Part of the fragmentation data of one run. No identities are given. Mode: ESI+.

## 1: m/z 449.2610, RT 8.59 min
118.0652 <57.1>
123.0782 <85.7>
139.0807 <63.3>
165.1353 <53.1>
194.1249 <69.4>
202.9993 <51.0>
236.0501 <85.7>
237.1066 <57.1>
287.1831 <61.2>
303.2332 <81.6>
321.1383 <69.4>
329.2103 <67.3>
334.0804 <53.1>
361.2811 <89.8>
362.1803 <95.9>
385.0661 <79.6>
387.2629 <95.9>
390.1843 <85.7>
399.9845 <57.1>
409.2519 <67.3>
418.1988 <87.7>
431.2591 <100.0>

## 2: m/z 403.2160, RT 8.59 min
107.0858 <39.7>
124.0424 <70.4>
176.1171 <48.7>
200.0703 <42.3>
232.0595 <46.1>
273.1674 <51.2>
276.1042 <35.8>
279.1559 <47.4>
285.1805 <41.0>
287.1946 <56.3>
300.1541 <34.6>
306.1662 <53.8>
315.2220 <79.4>
331.3125 <66.6>
341.2409 <58.9>
345.1662 <46.1>
347.2275 <61.5>
359.2471 <51.2>
362.2338 <51.2>
385.2335 <88.3>
385.2560 <100.0>
403.2153 <67.8>

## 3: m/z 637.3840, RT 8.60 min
381.1521 <15.6>
389.1936 <9.2>
408.7757 <12.0>
418.1758 <7.8>
421.1208 <13.1>
446.7650 <7.5>
473.9431 <15.1>
481.0337 <28.8>
512.1619 <8.4>
531.2896 <7.8>
536.2770 <7.8>
539.1997 <8.1>
559.2370 <8.1>
559.3054 <9.5>
562.2741 <13.7>
566.3616 <13.1>
591.7241 <8.4>
592.0476 <8.7>
593.3816 <10.6>
597.1619 <7.8>
621.1995 <10.9>
637.3883 <100.0>

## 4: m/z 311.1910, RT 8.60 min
95.0832 <67.5>
95.0905 <100.0>
100.0763 <26.0>
105.0729 <26.7>
107.0881 <17.6>
123.0802 <27.3>
125.0648 <18.9>
130.0638 <24.7>
135.0818 <19.5>
141.0895 <30.6>
168.0190 <17.6>
168.0624 <40.4>
171.0866 <17.6>
202.1414 <31.2>
213.1564 <19.5>
221.1601 <17.6>
230.1217 <18.2>
266.2284 <22.8>
270.1972 <49.5>
283.1327 <32.6>
293.2270 <26.7>
296.1305 <63.8>

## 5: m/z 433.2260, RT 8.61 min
98.9891 <68.5>
115.0393 <41.1>
123.0468 <41.1>
184.1819 <60.3>
192.9226 <47.9>
221.1214 <41.1>
222.0895 <38.4>
234.1271 <41.1>
251.1142 <68.5>
273.1947 <58.9>
280.0545 <37.0>
334.2302 <45.2>
373.1340 <58.0>
373.1464 <73.4>
373.2439 <97.3>
374.1512 <61.8>
374.1625 <43.8>
375.2457 <38.4>
378.2325 <39.7>
393.2690 <100.0>
393.7387 <74.0>
416.4040 <54.8>

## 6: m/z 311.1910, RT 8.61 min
55.0535 <18.1>
67.0529 <28.3>
79.0605 <42.7>
83.0821 <43.5>
91.0564 <20.3>
95.0876 <100.0>
99.0466 <20.3>
114.0954 <20.3>
120.0939 <26.1>
123.0847 <17.4>
149.1291 <34.8>
158.0220 <19.6>
165.1321 <21.0>
166.9940 <18.1>
173.1279 <22.0>
173.1357 <44.7>
179.1071 <21.7>
192.1579 <26.8>
224.0974 <31.9>
240.2746 <42.0>
251.1312 <25.4>
265.1302 <40.6>

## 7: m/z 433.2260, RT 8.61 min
98.9862 <26.7>
108.0973 <26.7>
183.1103 <72.4>
196.9353 <26.7>
199.1135 <47.6>
221.1465 <49.5>
231.1811 <27.6>
232.1331 <38.1>
266.2502 <39.0>
279.1686 <43.8>
309.1594 <32.4>
317.2128 <28.6>
373.1356 <30.4>
373.1537 <46.2>
373.1988 <44.7>
374.1522 <100.0>
375.1594 <41.9>
376.2230 <26.7>
376.2404 <34.3>
381.1782 <30.5>
390.1856 <99.1>
393.0328 <48.6>

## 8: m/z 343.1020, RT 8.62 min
95.0853 <53.0>
95.0912 <27.7>
102.0926 <27.8>
109.1065 <35.4>
116.0521 <31.6>
123.0834 <30.8>
131.0514 <32.3>
133.0998 <33.8>
135.1211 <29.3>
138.1013 <34.6>
159.0437 <45.1>
163.1541 <100.0>
187.1343 <29.3>
191.1426 <59.1>
196.1010 <45.9>
219.1457 <59.4>
221.8800 <26.3>
245.2104 <33.8>
287.1741 <57.9>
302.1685 <30.8>
303.1722 <25.9>
303.1802 <60.2>

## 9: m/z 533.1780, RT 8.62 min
160.0774 <12.0>
201.1220 <6.7>
207.0620 <39.4>
208.0727 <5.8>
223.1368 <6.2>
225.1261 <5.1>
229.0457 <100.0>
302.0963 <5.1>
309.1279 <5.8>
318.1268 <6.4>
319.1519 <5.8>
343.7329 <7.9>
352.2176 <4.9>
360.1609 <9.2>
363.1073 <6.5>
406.2461 <5.6>
428.2541 <6.5>
460.3276 <5.6>
466.7117 <5.5>
477.1288 <7.1>
487.2596 <9.3>
498.1199 <5.6>

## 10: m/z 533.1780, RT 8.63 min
113.0181 <7.7>
134.0909 <9.5>
172.0120 <9.7>
207.0650 <28.2>
208.0634 <15.6>
213.0768 <6.8>
213.9506 <7.9>
229.0511 <100.0>
237.8520 <8.6>
257.1495 <7.5>
275.2222 <6.6>
315.7442 <6.2>
336.1813 <6.6>
358.2666 <8.8>
422.2143 <19.1>
445.1557 <9.2>
472.3505 <10.3>
477.1416 <28.1>
492.2404 <6.4>
493.1489 <9.0>
494.2965 <17.8>
516.4092 <14.7>

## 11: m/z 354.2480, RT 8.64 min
81.0701 <24.5>
103.0723 <70.2>
103.0790 <76.6>
107.0558 <25.5>
107.0844 <40.2>
122.0747 <26.5>
133.1045 <30.4>
145.1281 <31.4>
150.0968 <25.5>
157.0235 <31.4>
159.1175 <27.4>
167.0691 <30.4>
189.0918 <62.7>
189.1071 <100.0>
217.1667 <32.4>
236.8617 <26.5>
254.1934 <25.5>
254.8751 <52.9>
267.2262 <31.4>
295.0792 <42.1>
321.2428 <28.4>
326.7875 <52.9>

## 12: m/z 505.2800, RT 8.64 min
105.0674 <16.1>
166.0910 <14.1>
170.0695 <15.3>
193.0823 <16.5>
203.1055 <17.4>
223.0930 <15.3>
305.1773 <84.7>
333.1666 <49.2>
334.1995 <21.8>
337.1176 <28.7>
337.2038 <26.2>
365.1945 <59.0>
365.2074 <25.5>
369.2362 <16.9>
378.1711 <17.4>
386.2354 <20.6>
403.1979 <22.2>
417.2993 <23.0>
429.2511 <20.6>
487.2621 <31.5>
496.8172 <19.0>
505.2829 <100.0>

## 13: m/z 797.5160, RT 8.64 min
100.1179 <5.8>
117.0544 <3.7>
127.0736 <3.2>
136.0636 <3.0>
207.0654 <4.7>
210.1197 <3.9>
237.0928 <3.0>
339.1129 <3.1>
482.0370 <6.7>
502.2283 <6.7>
513.2686 <5.5>
591.2801 <4.6>
627.2897 <2.8>
647.2995 <2.9>
681.3822 <2.8>
683.6875 <2.9>
691.2730 <2.9>
706.3312 <6.3>
710.9753 <3.5>
733.3795 <3.1>
757.3068 <3.1>
797.5232 <100.0>

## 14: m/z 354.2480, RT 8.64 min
87.0471 <20.3>
103.0756 <100.0>
103.0834 <30.0>
127.0794 <11.5>
140.9949 <8.3>
147.1219 <6.0>
151.0464 <7.6>
159.0851 <9.0>
161.0952 <34.4>
164.8727 <9.9>
177.0538 <5.8>
187.0298 <6.2>
189.0918 <5.9>
230.0975 <6.0>
232.1058 <11.5>
235.1823 <6.2>
263.1634 <8.8>
272.2431 <5.8>
299.1889 <6.5>
319.2447 <10.4>
337.2491 <10.6>
349.2017 <6.7>

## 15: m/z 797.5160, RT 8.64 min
177.1113 <4.8>
302.1383 <4.1>
306.2497 <4.6>
316.1872 <6.7>
417.1935 <4.1>
418.7887 <4.1>
468.1992 <5.0>
514.7101 <4.4>
545.1707 <3.8>
573.3594 <4.1>
611.1960 <4.1>
626.2989 <4.8>
635.2701 <3.9>
637.2519 <4.4>
643.0552 <4.6>
691.3545 <5.3>
697.3719 <4.8>
711.8666 <4.3>
745.2060 <5.1>
749.3456 <5.8>
790.3221 <5.8>
797.5208 <100.0>

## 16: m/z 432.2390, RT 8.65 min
83.0833 <35.9>
98.9849 <100.0>
119.0805 <32.0>
146.0843 <52.5>
155.1287 <47.4>
179.1065 <68.0>
209.0669 <32.0>
209.1022 <35.9>
219.1026 <35.9>
243.1252 <43.6>
249.2042 <41.0>
252.0893 <33.3>
274.1597 <42.3>
277.1450 <32.0>
345.2427 <32.0>
351.0874 <29.5>
364.0494 <30.8>
373.1943 <37.2>
375.2276 <75.6>
391.2448 <41.0>
415.7522 <41.0>
432.2400 <74.3>

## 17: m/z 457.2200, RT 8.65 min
121.1117 <22.7>
137.0962 <15.3>
152.0388 <20.3>
216.1186 <12.3>
217.1463 <12.0>
245.1506 <40.5>
273.1525 <10.7>
277.1832 <23.6>
298.1391 <13.5>
298.9178 <11.0>
305.1741 <100.0>
305.1877 <31.0>
306.1879 <10.4>
333.1666 <22.1>
351.1276 <12.6>
351.7501 <12.9>
359.1222 <13.5>
375.1890 <20.9>
399.1182 <14.1>
413.2692 <12.0>
429.2274 <16.0>
440.7639 <12.6>

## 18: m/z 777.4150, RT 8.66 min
221.1531 <63.8>
269.1314 <36.2>
405.2074 <40.6>
418.2417 <34.8>
456.2750 <40.6>
487.2489 <100.0>
558.7603 <34.8>
596.9684 <34.8>
606.1260 <82.6>
619.1493 <36.2>
627.7736 <43.5>
641.3632 <53.6>
645.5224 <42.0>
650.3534 <34.8>
690.3447 <39.1>
710.9052 <65.2>
722.4418 <52.2>
737.0108 <43.5>
759.3354 <40.6>
761.2750 <42.0>
764.6353 <92.8>
765.3484 <36.2>

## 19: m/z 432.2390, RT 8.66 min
98.9829 <26.3>
120.0817 <59.6>
145.0525 <100.0>
185.0927 <46.4>
197.1441 <35.4>
204.1698 <31.3>
236.1084 <29.3>
236.1405 <43.4>
239.2186 <30.3>
274.1898 <31.3>
306.1210 <28.3>
307.1883 <45.4>
321.0826 <31.3>
327.1207 <33.3>
373.2115 <36.4>
374.2351 <40.4>
375.2532 <28.3>
388.2991 <39.4>
391.2579 <88.8>
415.2515 <44.4>
422.2434 <73.7>
432.2399 <36.5>

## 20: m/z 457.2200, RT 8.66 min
75.0040 <12.5>
149.1415 <17.1>
171.1193 <15.2>
217.1573 <20.1>
229.0457 <16.8>
245.1017 <21.3>
245.1572 <62.2>
259.1750 <10.4>
273.1461 <14.5>
273.1564 <20.9>
273.7122 <12.5>
277.1889 <15.5>
287.1671 <22.2>
305.1736 <100.0>
305.1845 <40.3>
333.1717 <26.8>
337.2060 <27.4>
356.3097 <10.4>
369.2351 <14.6>
375.1772 <12.2>
422.2882 <12.8>
439.3323 <14.6>

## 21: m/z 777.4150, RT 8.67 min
146.0583 <5.6>
247.1003 <5.9>
343.1293 <6.5>
388.0265 <7.2>
466.2678 <6.1>
471.1432 <7.0>
505.3166 <6.3>
535.2402 <7.0>
570.2527 <6.5>
590.3157 <12.2>
606.1565 <5.9>
608.2563 <5.9>
612.7420 <11.3>
617.1882 <6.8>
625.3300 <8.6>
632.7605 <9.5>
650.7557 <9.7>
716.3437 <10.4>
732.3071 <7.2>
750.5309 <6.1>
770.3716 <6.1>
777.4191 <100.0>

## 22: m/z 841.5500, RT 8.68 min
157.0891 <4.5>
348.2162 <3.8>
355.0795 <6.2>
359.1048 <3.8>
384.1857 <4.0>
394.2461 <4.1>
425.2353 <5.5>
455.2065 <4.5>
541.2682 <4.7>
559.3090 <4.7>
644.7333 <22.0>
693.7440 <6.9>
698.9637 <7.2>
722.4126 <8.1>
732.3720 <4.3>
760.9518 <5.2>
776.2016 <4.0>
782.1696 <5.0>
782.5015 <4.5>
793.3666 <5.3>
826.8318 <6.9>
841.5535 <100.0>

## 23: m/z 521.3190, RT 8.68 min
140.0751 <60.7>
159.0679 <34.2>
187.0999 <44.3>
217.1612 <50.6>
225.0942 <81.3>
242.9579 <72.1>
307.1688 <36.8>
307.1794 <43.0>
355.1779 <34.2>
361.2563 <44.3>
377.3069 <34.2>
386.1342 <100.0>
391.1007 <34.2>
398.1055 <56.9>
398.8191 <40.5>
423.1006 <40.5>
430.4373 <38.0>
433.1204 <44.3>
435.1176 <53.1>
461.2707 <39.2>
473.2914 <39.2>
498.2571 <32.9>

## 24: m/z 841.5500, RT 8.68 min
161.0871 <12.3>
209.0942 <5.5>
215.0871 <5.5>
279.1616 <5.3>
359.1126 <5.5>
376.1625 <5.3>
429.2783 <5.3>
445.1766 <5.3>
524.8515 <6.3>
541.1905 <6.3>
543.5873 <5.5>
549.3021 <13.1>
660.7335 <5.5>
673.3406 <11.3>
692.3900 <7.4>
719.0679 <9.2>
724.4245 <5.8>
739.1976 <6.0>
777.1890 <7.6>
783.4144 <6.6>
832.3631 <5.8>
841.5486 <100.0>

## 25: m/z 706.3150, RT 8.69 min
69.0305 <4.8>
155.0706 <100.0>
241.0992 <7.9>
241.1131 <20.1>
242.1057 <4.7>
259.1242 <7.9>
327.1500 <11.9>
361.2686 <4.1>
676.2667 <5.1>
706.3212 <7.9>

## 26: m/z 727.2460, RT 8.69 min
118.0898 <29.3>
274.2281 <35.3>
288.2002 <26.2>
302.1797 <28.3>
319.1515 <35.3>
395.1440 <25.2>
404.2820 <25.2>
408.3283 <29.3>
427.0006 <28.3>
469.1522 <100.0>
521.2126 <37.4>
555.1902 <62.1>
556.1954 <31.3>
557.6224 <27.3>
598.1219 <28.3>
604.7842 <29.3>
632.3281 <33.3>
641.2413 <28.3>
642.2210 <27.3>
643.0988 <52.5>
664.0017 <52.5>
672.7897 <27.3>

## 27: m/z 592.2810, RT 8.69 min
113.0585 <55.2>
118.0011 <70.7>
128.0556 <84.5>
147.1173 <51.7>
160.0783 <100.0>
224.9901 <46.6>
247.0501 <44.8>
309.0488 <48.3>
338.2025 <55.2>
353.1788 <56.9>
365.1872 <41.4>
388.2952 <82.8>
390.3040 <46.6>
395.1369 <58.6>
438.2263 <43.1>
466.0899 <44.8>
514.0043 <44.8>
551.0232 <48.3>
551.2031 <41.4>
551.3643 <81.1>
561.2975 <60.4>
563.3129 <86.2>

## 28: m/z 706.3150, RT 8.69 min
69.0362 <21.8>
155.0710 <100.0>
156.0745 <6.5>
173.0871 <4.5>
241.1059 <25.8>
327.1414 <14.3>
430.8356 <5.8>
552.7032 <5.4>
569.3486 <7.0>
576.1083 <4.1>
671.2463 <5.4>
692.8428 <7.2>
706.3125 <4.4>

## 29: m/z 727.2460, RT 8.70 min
99.0534 <39.0>
124.9971 <35.7>
160.0816 <32.5>
216.0621 <31.4>
297.0606 <41.2>
352.1072 <35.7>
383.0909 <33.6>
451.1605 <40.0>
469.1274 <39.0>
469.1512 <45.0>
469.1643 <35.7>
502.9564 <28.1>
535.2679 <36.8>
555.1790 <76.3>
555.1976 <27.1>
556.1932 <40.0>
604.9379 <28.1>
622.8625 <29.2>
641.2267 <100.0>
681.2386 <31.4>
704.0844 <28.1>
709.9929 <28.1>

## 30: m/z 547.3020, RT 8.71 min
153.1277 <20.5>
205.0764 <19.8>
222.0953 <21.2>
225.1013 <29.4>
227.0767 <28.7>
232.1206 <29.4>
346.2334 <49.2>
351.2148 <30.1>
355.1889 <19.2>
359.1907 <19.2>
374.2608 <26.7>
408.0871 <22.6>
431.2774 <19.2>
440.0444 <27.4>
455.3066 <29.4>
471.1808 <36.3>
488.4326 <32.1>
501.0843 <30.1>
506.2321 <70.5>
522.2401 <23.3>
528.1429 <22.6>
547.2966 <100.0>

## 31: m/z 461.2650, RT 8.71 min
142.0856 <41.0>
195.1326 <22.6>
208.1620 <22.6>
223.0741 <23.4>
233.0788 <20.9>
238.1147 <20.1>
256.1779 <19.2>
267.1298 <33.5>
287.2188 <20.9>
312.2436 <36.8>
323.1521 <30.9>
338.1282 <100.0>
356.3681 <42.7>
379.1476 <20.9>
379.3326 <36.0>
387.1947 <49.3>
394.4471 <21.7>
415.2364 <36.0>
417.1365 <22.6>
419.2593 <19.2>
421.1337 <28.4>
461.2591 <64.4>

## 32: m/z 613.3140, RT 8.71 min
160.0754 <45.2>
221.1258 <59.7>
309.1958 <51.6>
335.1374 <80.6>
335.2225 <53.2>
405.1799 <46.8>
410.2978 <41.9>
416.1340 <71.0>
439.2862 <74.2>
446.2013 <50.0>
471.2943 <45.2>
478.6910 <100.0>
485.3003 <50.0>
490.9946 <43.5>
523.2661 <64.5>
531.6699 <62.9>
533.1530 <51.6>
569.3296 <56.5>
571.2935 <43.5>
573.2317 <41.9>
583.2873 <54.9>
595.3845 <95.2>

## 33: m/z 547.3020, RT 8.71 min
269.1051 <38.3>
305.1416 <54.3>
324.0703 <44.4>
344.1470 <56.8>
347.1869 <39.5>
353.1102 <53.1>
392.6915 <37.0>
399.2428 <38.3>
404.1829 <37.0>
415.1765 <43.2>
432.2151 <40.8>
465.0906 <63.0>
487.7865 <38.3>
490.1819 <54.3>
490.3026 <45.7>
504.3092 <46.9>
505.2232 <58.0>
507.7988 <40.8>
513.1924 <100.0>
527.1751 <44.4>
529.2374 <46.9>
530.2819 <37.0>

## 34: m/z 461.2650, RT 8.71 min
100.1137 <44.1>
119.0833 <50.0>
123.1118 <39.7>
140.0927 <45.6>
162.0627 <86.8>
162.9061 <66.2>
164.9251 <47.0>
173.1404 <41.2>
189.0166 <39.7>
195.0789 <64.7>
204.1916 <42.7>
265.2185 <50.0>
291.6909 <55.9>
300.1522 <94.1>
301.1816 <53.0>
315.1337 <86.8>
323.1892 <100.0>
338.1125 <42.7>
350.1493 <47.0>
397.3223 <44.1>
443.2528 <83.8>
444.2472 <47.0>

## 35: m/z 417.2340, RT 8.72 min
91.0576 <39.1>
100.1242 <61.9>
161.0917 <29.2>
189.0924 <100.0>
189.1015 <30.5>
221.1308 <24.9>
231.0992 <25.6>
235.1410 <61.9>
236.1751 <23.5>
237.1182 <23.5>
245.1537 <17.1>
263.1158 <24.5>
278.0245 <19.9>
289.1522 <30.6>
294.1084 <17.8>
295.2020 <18.5>
299.2080 <17.1>
329.2096 <26.3>
334.8550 <49.1>
345.1419 <42.1>
356.3044 <17.8>
399.2152 <19.9>

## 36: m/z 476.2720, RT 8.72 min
145.0813 <50.0>
169.1454 <50.0>
221.1971 <44.7>
223.0982 <51.8>
232.0972 <46.5>
236.1679 <48.2>
243.1498 <100.0>
248.0198 <44.7>
261.0981 <57.2>
277.1175 <42.9>
282.0788 <46.5>
283.1153 <42.9>
338.2997 <66.1>
342.1316 <42.9>
346.0746 <42.9>
413.2559 <66.1>
418.1797 <55.4>
431.2148 <53.6>
439.2398 <67.9>
446.1584 <58.9>
458.2009 <51.8>
459.2529 <44.7>

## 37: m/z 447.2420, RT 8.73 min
160.0735 <22.1>
161.1008 <24.4>
210.1083 <28.2>
248.1424 <46.4>
263.1596 <22.1>
271.1564 <25.1>
271.2124 <29.7>
283.2083 <20.5>
304.1617 <20.5>
311.1980 <30.4>
313.3144 <28.2>
319.1933 <27.4>
365.0997 <22.1>
365.1437 <23.6>
366.2227 <35.8>
371.1368 <75.4>
380.2236 <28.9>
386.6567 <25.1>
388.2230 <29.7>
394.2347 <22.1>
431.2727 <25.9>
447.2391 <100.0>

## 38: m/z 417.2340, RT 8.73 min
103.0406 <42.3>
131.0836 <38.5>
161.1010 <48.7>
175.1183 <52.6>
189.0904 <100.0>
193.0881 <51.3>
203.0247 <44.9>
203.1003 <62.8>
211.0873 <83.3>
233.0389 <38.5>
237.1115 <61.5>
248.2402 <42.3>
257.1553 <38.5>
263.1248 <46.2>
264.1035 <38.5>
267.1608 <61.5>
292.1764 <46.2>
334.8421 <39.8>
355.1425 <41.0>
376.2002 <48.7>
403.1432 <38.5>
417.2332 <80.8>

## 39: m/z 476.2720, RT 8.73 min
109.1039 <32.2>
161.0990 <63.2>
165.0953 <51.7>
167.0850 <47.1>
181.1636 <74.7>
184.0816 <37.9>
193.1362 <41.4>
197.1197 <36.8>
211.0578 <31.0>
257.2358 <34.5>
271.0944 <52.9>
277.1886 <41.4>
317.1326 <64.4>
333.2076 <54.0>
349.1205 <56.3>
352.1959 <33.3>
358.1880 <74.7>
371.2236 <43.7>
377.1560 <100.0>
418.2775 <34.5>
435.1650 <81.6>
435.1875 <40.2>

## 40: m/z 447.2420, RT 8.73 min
81.0737 <36.4>
137.0570 <30.3>
154.0489 <75.3>
214.1306 <58.2>
219.1411 <37.6>
226.1630 <37.6>
232.1728 <37.6>
239.0950 <42.5>
261.1541 <45.7>
285.0284 <34.0>
289.1405 <31.6>
347.2049 <54.6>
364.0377 <36.4>
366.1638 <34.0>
366.2102 <31.6>
366.2298 <58.2>
369.2202 <40.1>
371.2281 <64.3>
406.2351 <37.6>
429.2632 <65.5>
430.2056 <43.7>
430.2839 <100.0>

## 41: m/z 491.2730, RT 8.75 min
160.0858 <33.8>
165.0536 <44.2>
219.1385 <31.2>
223.1349 <44.2>
272.0969 <33.8>
300.1225 <100.0>
330.1485 <31.2>
343.1248 <33.8>
353.2103 <37.7>
376.0946 <37.7>
387.1051 <75.3>
396.1581 <32.5>
400.0934 <54.6>
408.1593 <64.9>
427.3327 <35.1>
431.2854 <67.6>
432.2263 <36.4>
433.2891 <32.5>
451.0625 <32.5>
451.1446 <61.1>
451.1639 <58.4>
471.7839 <40.3>

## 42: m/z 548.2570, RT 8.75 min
102.0631 <44.5>
119.0887 <43.1>
149.0253 <38.9>
159.1233 <100.0>
230.0993 <45.9>
248.0941 <37.5>
269.1545 <43.1>
269.2139 <66.7>
303.0950 <83.4>
317.2102 <45.9>
353.1352 <43.1>
359.2110 <55.6>
381.1644 <45.9>
468.2937 <52.8>
486.3167 <59.7>
488.1849 <58.4>
494.3286 <44.5>
509.3314 <48.6>
520.3180 <36.1>
531.2174 <40.3>
531.4203 <40.3>
548.2606 <86.9>

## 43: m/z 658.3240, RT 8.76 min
105.0709 <50.0>
167.0392 <34.1>
183.1083 <61.0>
219.1691 <40.2>
236.0968 <32.9>
269.1557 <67.1>
295.1177 <53.6>
304.9443 <39.0>
339.2518 <35.3>
344.1308 <46.3>
384.0749 <42.7>
411.6807 <36.6>
412.1893 <41.5>
428.2264 <57.3>
519.4461 <35.3>
562.7538 <48.8>
574.2849 <47.6>
592.2480 <31.7>
612.2211 <54.9>
615.3514 <100.0>
617.3588 <34.1>
649.8613 <42.7>

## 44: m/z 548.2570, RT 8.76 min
126.1380 <34.8>
131.0551 <31.9>
133.0913 <100.0>
177.1081 <28.9>
220.1724 <23.0>
270.1711 <20.0>
279.1252 <18.5>
321.1216 <41.5>
343.1369 <21.5>
371.1456 <28.9>
389.1064 <30.4>
424.2296 <19.3>
429.0948 <31.1>
435.2528 <20.0>
467.0865 <19.3>
475.1771 <26.7>
490.2531 <20.7>
491.2924 <19.3>
504.2707 <20.7>
508.3175 <30.4>
509.1384 <20.7>
530.3387 <23.7>

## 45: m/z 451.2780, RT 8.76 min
70.0685 <43.8>
100.1092 <36.0>
139.0487 <100.0>
139.1134 <44.9>
145.0484 <36.0>
145.1226 <30.3>
161.1351 <42.7>
195.1119 <36.0>
199.0485 <30.3>
240.1816 <33.7>
257.1162 <32.6>
310.1176 <33.7>
335.1832 <40.5>
370.1494 <50.6>
373.2747 <48.3>
382.2493 <37.1>
384.2321 <43.8>
389.3056 <33.7>
391.2635 <33.7>
394.2329 <67.4>
411.1361 <55.1>
411.2292 <70.8>

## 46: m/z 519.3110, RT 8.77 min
81.0330 <48.5>
111.0866 <60.3>
137.1373 <39.7>
235.1361 <53.0>
293.1058 <50.0>
305.1060 <100.0>
309.1732 <53.0>
334.2958 <57.3>
344.1319 <48.5>
352.2174 <63.2>
355.1118 <48.5>
379.2643 <66.2>
391.2278 <48.5>
421.1284 <42.7>
435.1219 <48.5>
438.1281 <41.2>
458.1860 <41.2>
459.3073 <69.1>
474.3258 <73.6>
479.2209 <41.2>
501.2451 <55.9>
502.3748 <47.0>

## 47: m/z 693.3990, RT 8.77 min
160.0918 <83.3>
163.1184 <55.6>
207.0801 <61.1>
240.2277 <61.1>
253.1643 <61.1>
269.0590 <53.7>
383.1509 <51.9>
397.2426 <61.1>
425.1405 <57.4>
506.2815 <51.9>
552.2863 <74.1>
562.1521 <66.7>
579.2496 <88.9>
579.3537 <81.5>
596.3444 <55.6>
597.3267 <59.3>
610.9791 <63.0>
652.2604 <70.4>
653.3094 <100.0>
675.2203 <66.7>
675.2922 <61.1>
685.3834 <92.6>

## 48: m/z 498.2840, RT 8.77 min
102.0683 <68.0>
137.0541 <34.7>
227.1565 <44.0>
257.1290 <54.7>
296.1537 <44.0>
300.1690 <36.0>
303.2072 <100.0>
314.8993 <62.7>
327.2461 <45.3>
352.1295 <38.7>
366.7701 <37.3>
420.3028 <34.7>
434.2424 <49.3>
436.2270 <41.3>
438.2610 <44.0>
457.2629 <37.3>
463.2905 <37.3>
466.2499 <46.7>
471.2564 <45.3>
480.2780 <84.0>
481.2558 <44.0>
490.2948 <38.7>

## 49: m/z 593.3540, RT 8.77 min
123.0846 <61.3>
146.0329 <53.2>
160.0827 <59.7>
192.1635 <45.2>
215.9995 <50.0>
225.1093 <43.6>
261.1440 <54.9>
279.1142 <68.3>
366.1377 <66.1>
366.1649 <46.8>
387.1514 <88.7>
392.1887 <56.5>
404.6702 <48.4>
428.1839 <45.2>
475.3446 <100.0>
510.2209 <79.0>
513.1039 <82.3>
548.2956 <45.2>
549.2665 <48.4>
564.9836 <45.2>
570.3043 <54.9>
576.2493 <53.2>

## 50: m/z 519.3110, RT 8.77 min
133.0606 <40.9>
151.0699 <39.4>
184.0718 <100.0>
203.1645 <51.5>
211.1073 <42.4>
277.2273 <40.9>
284.9958 <62.1>
288.1178 <50.0>
303.2178 <50.0>
304.2904 <48.5>
334.2058 <45.5>
355.1895 <53.0>
356.0920 <39.4>
359.2588 <47.0>
408.1483 <43.9>
428.1922 <42.4>
430.2143 <56.1>
445.1473 <57.6>
454.4529 <62.1>
475.3585 <40.9>
476.3755 <43.9>
483.2974 <42.4>

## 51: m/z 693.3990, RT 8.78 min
169.0808 <31.5>
260.9317 <33.9>
315.1723 <37.5>
325.1808 <49.6>
329.1377 <30.2>
333.2106 <43.6>
364.2220 <90.7>
396.0944 <38.7>
410.2250 <30.2>
430.3081 <31.5>
529.0479 <58.1>
533.2980 <60.5>
577.2426 <36.3>
592.1422 <44.8>
594.7073 <37.5>
600.3334 <75.0>
605.3063 <79.9>
621.4244 <54.5>
652.2947 <37.5>
653.3193 <33.9>
662.5806 <49.6>
693.3906 <100.0>

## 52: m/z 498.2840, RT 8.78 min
114.0923 <39.0>
147.0766 <33.0>
189.1291 <38.0>
207.0761 <34.0>
247.1401 <32.0>
272.1330 <37.0>
294.2224 <41.0>
337.2039 <47.0>
355.0828 <37.0>
377.1267 <33.0>
383.1770 <33.0>
403.3099 <38.0>
420.1696 <47.0>
420.3520 <100.0>
431.1741 <52.0>
453.5213 <33.0>
454.2409 <40.0>
456.2306 <55.0>
470.2081 <36.0>
480.2695 <39.0>
481.2147 <31.0>
481.2778 <55.0>

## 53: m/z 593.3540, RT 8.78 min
127.0407 <42.7>
190.1138 <42.7>
261.2160 <48.1>
272.2081 <49.9>
285.1056 <49.9>
333.1996 <53.4>
403.1705 <51.6>
403.2733 <71.2>
406.2519 <48.1>
419.6831 <44.5>
441.1186 <44.5>
449.1661 <49.9>
495.1084 <58.8>
517.0903 <53.4>
526.2604 <44.5>
538.2028 <46.3>
549.1749 <51.6>
549.2795 <80.1>
563.2249 <46.3>
563.3044 <57.0>
570.3053 <44.5>
575.3410 <100.0>

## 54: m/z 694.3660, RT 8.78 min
117.0568 <35.6>
123.0808 <35.6>
149.0227 <27.7>
207.0704 <44.5>
265.1116 <44.5>
269.1225 <29.7>
338.6594 <28.7>
356.6730 <26.7>
374.0867 <26.7>
374.2744 <24.7>
403.2213 <24.7>
417.2310 <100.0>
493.2421 <63.4>
521.1735 <41.6>
562.3097 <36.6>
579.6973 <25.8>
619.2145 <41.6>
619.3766 <27.7>
669.3146 <34.6>
677.3029 <83.1>
682.0051 <30.7>
683.7204 <31.7>

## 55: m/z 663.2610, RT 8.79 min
149.0327 <21.0>
274.0977 <17.8>
289.9838 <9.2>
335.1374 <19.4>
340.0842 <12.7>
343.1213 <42.8>
343.1331 <100.0>
349.2534 <9.8>
368.7910 <8.6>
405.1512 <9.2>
437.0816 <8.6>
502.2975 <8.6>
562.2979 <9.2>
592.3017 <8.9>
623.2774 <14.6>
623.3436 <9.8>
642.9642 <34.0>
648.2715 <8.9>
653.9189 <23.2>
655.3312 <13.7>
655.3748 <12.1>
663.2612 <41.6>

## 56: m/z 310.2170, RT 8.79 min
83.0935 <55.7>
91.0538 <35.5>
101.0956 <36.7>
110.0993 <51.9>
123.1175 <41.8>
158.0968 <70.9>
167.0889 <32.9>
171.1174 <45.6>
173.1204 <69.6>
174.1310 <43.0>
179.1874 <36.7>
184.0298 <45.6>
197.0903 <38.0>
205.0969 <58.2>
217.1734 <35.5>
227.1228 <38.0>
264.1013 <35.5>
269.1903 <63.3>
269.2171 <100.0>
272.1013 <41.8>
280.0397 <48.1>
294.0601 <51.9>

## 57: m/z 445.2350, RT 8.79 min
106.0815 <9.7>
121.0693 <20.2>
147.0759 <7.8>
165.1263 <10.9>
167.1224 <13.6>
286.2182 <7.0>
286.2475 <6.7>
299.2589 <8.4>
319.2325 <12.3>
322.1387 <100.0>
322.1593 <10.5>
323.1307 <25.3>
323.1537 <12.0>
363.1612 <15.9>
364.1577 <12.4>
364.1685 <6.4>
376.9874 <9.2>
385.2851 <7.2>
404.2552 <13.1>
411.1367 <6.7>
426.3121 <6.7>
428.3897 <7.8>

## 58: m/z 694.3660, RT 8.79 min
135.1066 <51.7>
208.0694 <100.0>
227.1149 <51.7>
247.1638 <39.7>
302.1025 <50.0>
304.0911 <62.1>
394.1563 <43.1>
411.2075 <53.4>
433.5313 <75.9>
434.0738 <43.1>
470.2825 <51.7>
505.2371 <43.1>
508.2519 <44.8>
515.1360 <43.1>
581.0056 <44.8>
581.2710 <44.8>
581.3386 <48.3>
613.2388 <41.4>
636.2792 <60.4>
636.8506 <68.9>
666.2682 <56.9>
677.3914 <51.7>

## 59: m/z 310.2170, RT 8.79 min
125.0640 <58.8>
135.1123 <35.3>
137.0583 <39.7>
141.0736 <38.2>
143.0852 <36.8>
147.1247 <35.3>
173.1299 <60.3>
177.1380 <36.8>
209.1194 <37.9>
225.1560 <85.3>
227.1445 <41.2>
227.1559 <50.0>
228.1635 <100.0>
229.0598 <69.1>
230.0416 <38.2>
251.0900 <58.8>
252.2439 <33.8>
262.1228 <42.6>
269.2057 <39.7>
281.1373 <35.3>
292.1959 <33.8>
307.9975 <50.0>

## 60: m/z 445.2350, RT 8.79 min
64.9791 <21.5>
147.1232 <20.3>
189.1284 <19.2>
243.1025 <18.0>
291.1731 <41.9>
303.2108 <23.2>
305.1004 <19.8>
321.1356 <23.8>
322.1470 <100.0>
323.1306 <48.9>
325.2816 <27.3>
326.2700 <16.3>
326.8036 <23.2>
339.1634 <16.3>
363.0861 <18.6>
363.1696 <55.2>
364.1743 <41.7>
385.1308 <19.8>
401.1631 <27.9>
404.2105 <25.6>
410.2729 <19.2>
427.2526 <25.6>

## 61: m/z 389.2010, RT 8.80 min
121.0185 <27.4>
121.1024 <31.4>
123.1220 <29.0>
132.0806 <23.4>
163.0687 <23.4>
175.1538 <22.6>
193.0979 <22.6>
201.1267 <23.4>
203.1060 <100.0>
222.1262 <23.4>
235.1411 <41.9>
251.1305 <19.4>
263.1019 <21.0>
281.1317 <21.8>
283.8525 <27.4>
347.1933 <23.4>
349.2326 <39.5>
357.1187 <19.4>
362.1757 <21.8>
371.2135 <19.4>
372.1715 <32.2>
372.3199 <22.6>

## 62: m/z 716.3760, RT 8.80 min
124.0764 <28.2>
160.0813 <31.4>
255.1913 <34.7>
265.1086 <100.0>
370.2230 <36.8>
412.1785 <28.2>
419.1656 <29.3>
503.8217 <44.4>
505.1812 <33.6>
534.3350 <36.8>
537.1508 <42.3>
550.8170 <28.2>
556.6870 <40.1>
569.2225 <30.3>
579.3184 <28.2>
624.1598 <41.2>
646.4066 <50.9>
657.8706 <28.2>
675.4612 <28.2>
676.2767 <31.4>
681.3228 <35.8>
708.4106 <78.0>

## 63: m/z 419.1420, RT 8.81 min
85.1070 <100.0>
116.0755 <38.2>
159.1216 <40.8>
167.1193 <39.5>
177.1261 <32.9>
193.1264 <36.9>
213.0130 <69.7>
222.1670 <46.7>
224.8101 <47.4>
229.1253 <31.6>
233.0453 <36.9>
255.1235 <57.9>
258.8296 <64.5>
268.1814 <56.6>
279.1636 <32.9>
287.1643 <31.6>
341.2722 <34.2>
343.2789 <54.0>
361.2327 <35.5>
379.1890 <34.2>
391.0571 <50.0>
401.1607 <65.8>

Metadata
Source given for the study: cover crops
Preparation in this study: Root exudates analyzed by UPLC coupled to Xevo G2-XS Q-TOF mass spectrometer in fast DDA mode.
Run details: material: root exudate
Project: CoverCrop RootExudates LCMS/MS DDA
Accession: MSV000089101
